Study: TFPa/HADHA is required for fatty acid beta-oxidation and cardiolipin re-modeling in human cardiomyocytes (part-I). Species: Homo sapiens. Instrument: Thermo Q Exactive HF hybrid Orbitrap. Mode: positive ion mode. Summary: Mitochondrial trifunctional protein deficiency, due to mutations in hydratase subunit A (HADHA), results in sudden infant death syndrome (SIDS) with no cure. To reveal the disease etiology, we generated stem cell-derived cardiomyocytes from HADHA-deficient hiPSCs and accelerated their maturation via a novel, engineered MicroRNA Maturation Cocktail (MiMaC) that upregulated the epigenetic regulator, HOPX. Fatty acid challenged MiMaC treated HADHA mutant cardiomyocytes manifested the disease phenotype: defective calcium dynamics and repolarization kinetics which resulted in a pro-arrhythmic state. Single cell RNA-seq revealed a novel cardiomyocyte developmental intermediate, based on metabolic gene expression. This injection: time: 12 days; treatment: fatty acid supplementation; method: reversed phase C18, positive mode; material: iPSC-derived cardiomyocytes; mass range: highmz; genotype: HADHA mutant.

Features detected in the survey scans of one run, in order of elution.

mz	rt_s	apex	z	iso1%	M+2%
1985.0955	394	2.2e5	1	48	46
1990.6392	394	2.1e5	-	-	-
1578.1839	394	1.9e5	1	98	-
1234.4661	394	1.8e5	2	89	-
1653.8152	394	1.7e5	2	155	-
1610.2465	394	1.5e5	-	-	-
1633.7713	394	1.4e5	1	98	-
1586.7412	394	1.4e5	-	-	-
1645.8042	394	1.2e5	-	-	-
1219.5093	394	1.2e5	-	-	-
1958.5573	394	1.0e5	2	156	-
1238.9928	394	9.4e4	-	-	-
1247.9760	394	8.5e4	-	-	-
1968.5559	394	8.4e4	2	120	-
1231.9484	394	6.7e4	-	-	-
1662.2994	394	5.3e4	-	-	-
1570.7862	394	1.1e5	1	48	-
1980.5746	394	9.2e4	2	121	-
1678.8182	394	7.4e4	-	-	-
1223.4512	394	5.3e4	-	-	-
1635.8426	395	5.8e5	1	88	-
1636.3343	395	5.6e5	-	-	-
1588.2333	395	3.6e5	-	-	-
1627.7848	395	3.2e5	1	138	103
1604.7857	395	2.2e5	1	107	-
1614.7798	395	2.1e5	2	270	-
1989.6054	395	1.6e5	-	-	-
1600.5886	395	1.5e5	1	102	-
1601.7475	395	1.5e5	-	-	-
1644.7679	395	1.3e5	-	-	-
1643.8070	395	1.1e5	-	-	-
1226.4875	395	1.1e5	2	87	-
1992.5819	395	1.0e5	-	-	-
1977.6164	395	9.8e4	1	131	-
1575.7354	395	9.4e4	-	-	-
1975.5956	395	8.6e4	-	-	-
1999.6006	395	8.5e4	-	-	-
1597.7218	395	7.3e4	-	-	-
1569.7760	395	6.1e4	-	-	-
1646.7667	395	5.9e4	2	124	-
1515.2103	395	5.7e4	1	72	-
1616.2586	395	4.4e5	-	-	-
1619.7942	395	2.4e5	1	71	40
1548.2510	395	2.1e5	1	62	-
1615.7904	395	2.0e5	1	115	-
1655.2383	395	1.8e5	1	121	76
1609.8037	395	1.3e5	1	118	-
1493.2350	395	1.1e5	1	67	-
1580.7738	395	1.0e5	-	-	-
1235.9665	395	9.0e4	-	-	-
1607.2517	395	6.5e5	1	104	51
1622.8381	395	5.5e5	1	77	101
1652.3046	395	5.2e5	1	72	-
1591.2505	395	3.9e5	1	91	-
1611.8461	395	3.2e5	1	78	-
1652.8043	395	2.6e5	2	144	-
1639.3026	395	2.6e5	2	102	-
1593.7835	395	2.4e5	-	-	-
1632.8055	395	2.4e5	-	-	-
1643.2840	395	2.0e5	1	76	-
1581.7855	395	2.0e5	-	-	-
1271.4895	395	1.6e5	1	68	38
1592.7749	395	1.5e5	-	-	-
1651.8029	395	1.4e5	-	-	-
1610.3204	395	1.2e5	2	125	-
1626.7620	395	1.2e5	-	-	-
1244.4991	395	1.1e5	-	-	-
1664.8242	395	1.0e5	2	141	-
1781.3789	395	1.0e5	1	123	69
1975.1035	395	9.8e4	-	-	-
1603.7843	395	9.5e4	-	-	-
1522.2181	395	8.7e4	-	-	-
1272.9847	395	7.5e4	2	83	-
1221.4570	395	7.2e4	2	163	-
1980.0566	395	6.6e4	-	-	-
1255.9685	395	6.5e4	-	-	-
1268.9762	395	5.8e4	2	105	-
1670.7892	395	5.7e4	-	-	-
1213.4632	395	5.0e4	-	-	-
1958.0602	395	4.6e4	-	-	-
1215.9906	396	3.5e5	2	165	-
1257.9779	396	1.7e5	2	106	-
1681.2880	396	1.2e5	1	93	64
1244.9712	396	1.2e5	2	144	-
1707.3040	396	8.3e4	-	-	-
1666.8051	396	8.0e4	2	134	-
1592.7563	396	5.4e4	-	-	-
1655.7667	396	4.9e4	-	-	-
1589.7364	396	4.6e4	-	-	-
1756.3644	396	4.5e4	-	-	-
1204.9901	396	4.5e4	2	130	-
1673.2672	396	4.4e4	2	117	-
1213.4760	396	4.2e4	-	-	-
1480.2062	396	2.8e5	1	101	49
1232.4536	396	1.1e5	2	119	-
1637.2175	396	9.2e4	1	67	-
1202.9830	396	7.9e4	2	146	-
1668.2703	396	7.1e4	2	106	-
1681.7756	396	6.5e4	2	179	-
1288.9574	396	5.9e4	-	-	-
